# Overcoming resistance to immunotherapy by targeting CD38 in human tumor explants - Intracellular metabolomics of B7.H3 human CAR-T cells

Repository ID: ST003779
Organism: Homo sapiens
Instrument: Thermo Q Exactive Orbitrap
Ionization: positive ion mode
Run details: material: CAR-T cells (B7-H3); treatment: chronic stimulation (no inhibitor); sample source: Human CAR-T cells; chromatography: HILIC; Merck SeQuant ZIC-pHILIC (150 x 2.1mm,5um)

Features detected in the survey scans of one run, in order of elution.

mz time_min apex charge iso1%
217.082 9.68 5.4e5 - -
352.056 9.68 3.6e5 - -
139.018 9.68 3.5e5 - -
206.114 9.68 2.4e5 - -
179.049 9.70 5.7e5 - -
76.039 9.71 1.7e6 - -
333.077 9.71 1.3e6 - -
384.115 9.71 9.5e5 1 16
199.145 9.71 8.7e5 1 13
465.170 9.71 4.9e5 - -
298.097 9.71 4.6e5 - -
115.076 9.71 4.3e5 - -
233.059 9.71 4.2e5 - -
150.076 9.71 3.8e5 - -
364.124 9.71 3.3e5 - -
212.165 9.71 2.4e5 - -
346.047 9.73 7.0e5 - -
79.043 9.73 7.0e5 - -
252.108 9.73 5.7e5 - -
118.061 9.73 5.2e5 - -
175.072 9.73 3.3e5 - -
168.069 9.73 3.2e5 - -
519.180 9.73 2.5e5 - -
349.051 9.73 2.3e5 - -
238.045 9.75 2.1e6 - -
260.027 9.75 5.3e5 - -
247.140 9.75 3.1e5 - -
427.151 9.75 2.8e5 - -
241.082 9.75 2.4e5 - -
315.154 9.77 1.4e6 - -
242.077 9.77 1.4e6 1 13
198.053 9.77 1.2e6 - -
212.104 9.77 9.1e5 - -
194.085 9.77 9.0e5 - -
227.103 9.77 5.6e5 - -
343.190 9.77 3.9e5 - -
88.039 9.77 2.7e5 - -
92.047 9.77 2.6e5 - -
320.037 9.79 5.2e5 - -
815.418 9.79 4.4e5 - -
